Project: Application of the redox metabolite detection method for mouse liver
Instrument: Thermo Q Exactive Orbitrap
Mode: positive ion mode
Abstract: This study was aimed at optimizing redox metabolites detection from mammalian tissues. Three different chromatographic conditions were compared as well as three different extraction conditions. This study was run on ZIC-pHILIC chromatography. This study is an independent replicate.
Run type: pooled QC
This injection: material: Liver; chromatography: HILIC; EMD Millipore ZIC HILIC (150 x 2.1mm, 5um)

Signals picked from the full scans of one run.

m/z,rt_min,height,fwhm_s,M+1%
223.096,13.62,1.6e4,13,-
125.038,13.66,2.8e4,13,-
214.180,13.66,2.7e4,60,-
685.201,13.66,2.6e4,35,-
405.300,13.66,1.7e4,9,-
98.984,13.69,4.3e4,83,-
311.945,13.69,1.5e4,15,-
131.086,13.73,2.3e4,11,-
120.044,13.73,1.9e4,28,-
230.175,13.73,1.9e4,15,-
139.050,13.76,5.6e4,7,-
184.181,13.76,2.5e4,24,-
117.102,13.76,2.1e4,20,-
374.857,13.76,2.1e4,28,-
247.226,13.76,1.8e4,9,-
172.141,13.76,1.6e4,9,-
164.107,13.76,1.4e4,9,-
284.867,13.76,1.4e4,9,-
169.086,13.80,2.5e4,64,-
212.164,13.80,2.1e4,15,-
256.263,13.80,2.0e4,9,-
126.091,13.80,1.8e4,13,-
612.181,13.84,3.1e4,192,-
198.112,13.84,2.8e4,42,-
148.025,13.84,2.6e4,77,-
327.253,13.84,2.3e4,15,-
122.060,13.84,2.2e4,13,-
191.128,13.84,2.0e4,13,-
340.882,13.84,2.0e4,9,-
159.157,13.84,1.6e4,18,-
438.378,13.87,3.2e4,73,-
409.183,13.87,3.0e4,11,-
312.167,13.87,2.8e4,38,-
415.211,13.87,2.6e4,123,-
244.190,13.87,2.6e4,41,-
72.081,13.87,2.0e4,22,-
172.097,13.87,1.8e4,11,-
213.185,13.87,1.8e4,9,-
251.070,13.87,1.7e4,9,-
444.331,13.91,2.9e4,151,-
118.069,13.91,2.3e4,31,-
374.063,13.91,2.3e4,15,-
203.223,13.91,1.5e4,22,-
125.038,13.95,2.6e4,15,-
535.265,13.98,3.0e4,25,-
468.389,13.98,2.8e4,42,-
225.196,13.98,2.5e4,29,-
424.363,13.98,2.4e4,50,-
157.086,13.98,2.1e4,39,-
141.066,13.98,2.1e4,12,-
448.349,13.98,1.9e4,46,-
137.096,14.02,1.9e4,13,-
111.055,14.02,1.8e4,28,-
169.095,14.05,4.3e4,19,-
160.076,14.05,3.3e4,57,-
539.163,14.05,2.0e4,8,-
211.169,14.07,2.9e4,90,-
322.910,14.07,2.7e4,19,-
223.096,14.07,2.1e4,18,-
79.021,14.07,2.0e4,23,-
154.123,14.07,1.9e4,13,-
231.069,14.10,3.7e4,22,-
415.042,14.10,2.3e4,117,-
465.376,14.10,2.2e4,209,-
230.140,14.10,2.2e4,63,-
304.899,14.10,2.1e4,32,-
577.413,14.10,1.9e4,16,-
277.923,14.10,1.8e4,16,-
218.984,14.10,1.6e4,13,-
139.050,14.12,6.6e4,168,-
476.394,14.12,3.3e4,125,-
266.078,14.12,2.4e4,17,-
109.101,14.12,2.2e4,27,-
202.934,14.12,1.7e4,8,-
499.204,14.12,1.7e4,8,-
200.201,14.12,1.6e4,15,-
164.128,14.12,1.6e4,13,-
422.865,14.12,1.6e4,15,-
129.102,14.15,3.0e4,23,-
247.226,14.15,2.5e4,14,-
222.112,14.15,2.4e4,25,-
195.088,14.15,2.2e4,36,-
226.086,14.15,2.0e4,9,-
708.487,14.15,1.9e4,22,-
240.096,14.15,1.8e4,11,-
177.112,14.15,1.7e4,28,-
99.055,14.15,1.6e4,12,-
280.105,14.17,3.3e4,34,-
156.102,14.17,2.4e4,19,-
267.112,14.17,2.0e4,12,-
311.945,14.17,2.0e4,12,-
146.081,14.17,1.7e4,19,-
184.920,14.17,1.4e4,14,-
185.154,14.20,2.8e4,26,-
409.183,14.20,2.6e4,103,-
760.219,14.20,2.0e4,23,-
96.044,14.20,1.7e4,20,-
231.159,14.20,1.6e4,11,-
342.139,14.22,3.6e4,20,-
125.038,14.22,2.9e4,21,-
132.077,14.22,2.3e4,11,-
116.002,14.22,2.1e4,47,-
158.165,14.22,2.0e4,17,-
352.921,14.22,1.9e4,19,-
194.154,14.22,1.8e4,27,-
173.117,14.22,1.8e4,27,-
212.164,14.22,1.8e4,20,-
114.055,14.22,1.6e4,17,-
116.017,14.22,1.6e4,21,-
234.134,14.22,1.4e4,20,-
202.069,14.25,5.0e4,18,-
208.118,14.25,3.5e4,33,-
686.199,14.25,2.0e4,29,-
294.206,14.25,1.7e4,15,-
400.305,14.25,1.7e4,23,-
181.122,14.27,2.6e4,28,-
488.300,14.27,2.4e4,75,-
327.253,14.27,2.2e4,94,-
186.912,14.27,2.1e4,11,-
151.075,14.27,2.0e4,9,-
137.096,14.27,1.9e4,47,-
166.086,14.27,1.9e4,9,-
201.087,14.27,1.8e4,26,-
196.126,14.27,1.4e4,17,-
362.211,14.30,2.1e4,32,-
292.908,14.30,1.8e4,32,-
182.009,14.32,1.4e4,26,-
203.053,14.35,3.6e4,17,-
435.300,14.35,3.1e4,74,-
244.191,14.35,2.8e4,33,-
374.062,14.35,1.8e4,6,-
472.339,14.35,1.6e4,15,-
143.048,14.35,1.6e4,14,-
218.139,14.35,1.4e4,15,-
144.102,14.37,2.2e4,55,-
166.064,14.37,2.1e4,124,-
111.117,14.37,2.0e4,56,-
336.310,14.37,2.0e4,35,-
167.154,14.37,2.0e4,8,-
437.345,14.37,2.0e4,14,-
230.175,14.37,1.9e4,15,-
106.086,14.37,1.9e4,11,-
165.068,14.37,1.8e4,9,-
449.366,14.37,1.8e4,27,-
163.112,14.37,1.7e4,27,-
118.065,14.37,1.6e4,17,-
136.076,14.37,1.5e4,14,-
189.149,14.40,2.6e4,72,-
117.102,14.40,2.4e4,99,-
164.921,14.40,1.9e4,17,-
305.268,14.40,1.8e4,12,-
171.959,14.42,3.9e4,122,-
145.122,14.42,2.3e4,6,-
334.873,14.45,1.9e4,18,-
278.269,14.47,2.5e4,23,-
570.457,14.47,2.1e4,21,-
226.097,14.50,3.2e4,63,-
119.040,14.50,1.8e4,12,-
247.226,14.50,1.6e4,14,-
100.039,14.50,1.6e4,21,-
550.217,14.50,1.5e4,12,-
162.112,14.52,4.4e4,14,-
364.121,14.52,3.3e4,36,-
204.123,14.52,3.0e4,56,-
350.326,14.52,2.9e4,147,-
75.094,14.52,2.5e4,18,-
239.128,14.52,2.5e4,35,-
159.138,14.52,2.2e4,48,-
343.895,14.52,2.0e4,35,-
150.091,14.52,1.8e4,20,-
158.165,14.52,1.7e4,11,-
155.982,14.55,2.2e4,42,-
342.861,14.55,1.8e4,11,-
136.112,14.55,1.3e4,15,-
237.169,14.57,2.7e4,120,-
759.220,14.57,2.4e4,62,-
191.128,14.57,2.1e4,18,-
314.146,14.57,1.7e4,20,-
414.849,14.57,1.7e4,9,-
174.112,14.57,1.4e4,29,-
170.925,14.60,3.0e4,232,-
340.882,14.60,2.0e4,9,-
438.841,14.60,2.0e4,11,-
468.389,14.60,1.9e4,24,-
580.322,14.60,1.9e4,20,-
159.157,14.60,1.7e4,35,-
125.038,14.62,2.7e4,26,-
173.117,14.62,2.4e4,35,-
112.112,14.62,2.0e4,18,-
193.122,14.62,1.9e4,30,-
96.044,14.62,1.5e4,6,-
164.107,14.62,1.5e4,17,-
352.921,14.65,2.3e4,12,-
79.021,14.65,2.0e4,63,-
156.991,14.65,1.8e4,29,-
166.086,14.65,1.7e4,17,-
102.013,14.65,1.5e4,8,-
302.868,14.67,2.5e4,199,-
213.185,14.67,2.4e4,78,-
136.076,14.67,2.0e4,17,-
368.424,14.67,2.0e4,9,-
275.164,14.67,1.7e4,15,-
155.070,14.67,1.7e4,14,-
166.046,14.67,1.6e4,20,-
300.904,14.70,2.1e4,32,-
111.055,14.70,1.9e4,26,-
200.128,14.70,1.7e4,17,-
277.179,14.70,1.7e4,32,-
156.102,14.70,1.6e4,14,-
472.339,14.70,1.4e4,14,-
259.190,14.70,1.2e4,12,-
394.352,14.72,2.4e4,75,-
322.910,14.72,2.3e4,30,-
261.946,14.72,2.0e4,27,-
176.122,14.72,1.4e4,6,-
120.089,14.72,1.4e4,15,-
240.096,14.75,1.8e4,89,-
193.159,14.75,1.8e4,21,-
305.268,14.75,1.6e4,27,-
195.138,14.77,1.9e4,27,-
375.902,14.77,1.8e4,23,-
212.164,14.77,1.8e4,18,-
686.198,14.77,1.7e4,15,-
254.175,14.77,1.6e4,12,-
124.076,14.77,1.5e4,41,-
99.055,14.77,1.4e4,27,-
126.055,14.80,5.5e4,378,-
220.919,14.80,3.1e4,165,-
87.044,14.80,2.1e4,68,-
512.415,14.80,1.6e4,29,-
239.128,14.83,2.3e4,12,-
118.065,14.83,2.1e4,35,-
250.892,14.83,1.7e4,9,-
152.071,14.83,1.6e4,18,-
116.002,14.85,2.9e4,62,-
145.122,14.85,1.7e4,33,-
154.123,14.85,1.7e4,12,-
179.128,14.88,2.1e4,21,-
191.128,14.88,2.0e4,53,-
151.075,14.88,1.8e4,24,-
137.025,14.88,1.5e4,14,-
140.107,14.90,1.7e4,14,-
133.101,14.93,1.7e4,21,-
362.210,14.93,1.6e4,14,-
424.363,14.95,2.1e4,89,-
194.154,14.95,2.0e4,9,-
155.982,14.95,1.9e4,124,-
294.206,14.95,1.8e4,24,-
125.107,14.95,1.8e4,30,-
304.899,14.95,1.6e4,15,-
220.199,14.95,1.6e4,24,-
156.102,14.98,2.2e4,30,-
342.861,14.98,2.2e4,57,-
177.112,14.98,2.1e4,44,-
277.923,14.98,1.9e4,36,-
165.091,14.98,1.8e4,30,-
179.990,14.98,1.5e4,17,-
158.081,14.98,1.4e4,14,-
104.107,15.00,2.5e4,26,-
261.121,15.00,2.2e4,15,-
340.882,15.00,1.9e4,72,-
760.219,15.00,1.5e4,9,-
164.136,15.03,2.6e4,133,-
175.132,15.03,1.8e4,12,-
125.060,15.03,1.6e4,18,-
84.044,15.03,1.5e4,27,-
116.016,15.05,2.4e4,9,-
261.946,15.05,2.4e4,17,-
125.038,15.05,2.2e4,17,-
106.086,15.05,2.0e4,62,-
221.074,15.05,1.8e4,36,-
121.076,15.05,1.4e4,27,-
457.157,15.08,2.2e4,38,-
239.128,15.08,2.1e4,8,-
380.337,15.08,1.9e4,14,-
213.148,15.08,1.4e4,20,-
193.122,15.08,1.3e4,9,-
203.143,15.10,1.6e4,30,-
164.920,15.13,2.0e4,51,-
300.923,15.13,2.0e4,20,-
154.948,15.13,1.7e4,12,-
250.994,15.13,1.2e4,14,-
217.950,15.18,2.5e4,86,-
204.123,15.18,2.3e4,60,-
468.389,15.18,1.8e4,24,-
202.934,15.18,1.7e4,20,-
196.105,15.18,1.5e4,12,-
124.059,15.20,2.5e4,66,-
185.092,15.20,2.0e4,18,-
150.091,15.20,1.8e4,17,-
140.107,15.20,1.8e4,14,-
108.044,15.20,1.5e4,14,-
161.093,15.20,1.3e4,14,-
217.107,15.23,2.8e4,130,-
125.038,15.23,2.5e4,14,-
104.107,15.23,2.0e4,33,-
278.269,15.23,1.8e4,27,-
96.044,15.23,1.8e4,21,-
448.349,15.23,1.8e4,33,-
156.991,15.23,1.7e4,44,-
172.141,15.23,1.5e4,15,-
218.984,15.23,1.4e4,14,-
196.967,15.25,2.3e4,48,-
178.903,15.25,2.0e4,118,-
247.226,15.25,2.0e4,106,-
292.908,15.25,1.8e4,27,-
375.902,15.25,1.8e4,12,-
159.100,15.25,1.5e4,9,-
74.099,15.28,2.7e4,9,-
154.123,15.28,1.6e4,23,-
472.339,15.28,1.5e4,12,-
174.112,15.30,1.9e4,41,-
686.199,15.30,1.9e4,15,-
193.159,15.30,1.7e4,24,-
334.873,15.30,1.6e4,41,-
133.101,15.30,1.5e4,35,-
414.849,15.30,1.3e4,15,-
223.096,15.33,2.1e4,36,-
125.107,15.33,2.0e4,45,-
221.111,15.33,1.9e4,27,-
336.310,15.33,1.6e4,29,-
145.122,15.33,1.6e4,15,-
239.128,15.35,2.1e4,11,-
261.121,15.35,1.9e4,39,-
230.140,15.35,1.7e4,30,-
180.102,15.35,1.5e4,9,-
200.128,15.38,1.4e4,11,-
112.112,15.40,2.3e4,38,-
166.046,15.40,1.7e4,21,-
165.091,15.40,1.4e4,14,-
100.024,15.43,2.9e4,216,-
162.113,15.43,2.2e4,14,-
244.190,15.43,2.2e4,78,-
154.134,15.43,1.6e4,15,-
84.044,15.43,1.6e4,26,-
570.457,15.45,2.2e4,60,-
111.117,15.45,2.1e4,180,-
163.112,15.45,1.7e4,30,-
120.089,15.45,1.5e4,30,-
139.087,15.45,1.4e4,8,-
294.206,15.45,1.3e4,11,-
759.220,15.48,2.3e4,72,-
550.217,15.48,1.9e4,33,-
261.946,15.48,1.8e4,17,-
539.163,15.48,1.3e4,14,-
164.107,15.50,1.8e4,57,-
187.096,15.50,1.8e4,35,-
422.337,15.50,1.7e4,24,-
215.102,15.50,1.4e4,12,-
220.199,15.50,1.3e4,18,-
98.984,15.53,4.1e4,26,-
197.154,15.53,2.8e4,155,-
362.211,15.53,1.8e4,27,-
137.096,15.53,1.7e4,20,-
165.127,15.53,1.5e4,11,-
211.133,15.53,1.3e4,12,-
254.175,15.55,2.4e4,20,-
250.891,15.55,2.2e4,66,-
278.902,15.55,2.0e4,17,-
208.133,15.55,1.7e4,20,-
188.942,15.55,1.7e4,20,-
256.175,15.55,1.5e4,17,-
260.149,15.55,1.4e4,14,-
266.914,15.58,2.1e4,50,-
317.149,15.58,2.1e4,27,-
182.009,15.58,2.0e4,14,-
488.300,15.58,1.9e4,29,-
686.199,15.58,1.8e4,33,-
185.092,15.60,1.7e4,50,-
221.074,15.60,1.5e4,20,-
166.086,15.63,2.0e4,47,-
146.081,15.63,1.8e4,39,-
201.087,15.63,1.1e4,12,-
278.269,15.65,2.0e4,81,-
154.123,15.65,1.8e4,18,-
118.065,15.65,1.6e4,18,-
221.117,15.65,1.6e4,14,-
100.039,15.65,1.5e4,24,-
476.198,15.68,1.6e4,11,-
124.076,15.68,1.6e4,44,-
164.128,15.68,1.6e4,20,-
305.268,15.68,1.6e4,24,-
125.037,15.71,2.7e4,26,-
227.200,15.71,1.8e4,33,-
195.138,15.71,1.6e4,12,-
155.082,15.71,1.5e4,14,-
220.199,15.71,1.4e4,14,-
326.146,15.71,1.4e4,18,-
468.389,15.73,2.4e4,29,-
125.060,15.73,1.7e4,30,-
111.055,15.73,1.7e4,12,-
333.334,15.73,1.5e4,11,-
412.850,15.73,1.4e4,18,-
155.070,15.76,1.6e4,23,-
96.044,15.76,1.6e4,15,-
137.060,15.76,1.5e4,29,-
112.112,15.78,2.0e4,36,-
212.164,15.78,1.9e4,38,-
96.081,15.78,1.8e4,9,-
223.096,15.81,2.3e4,154,-
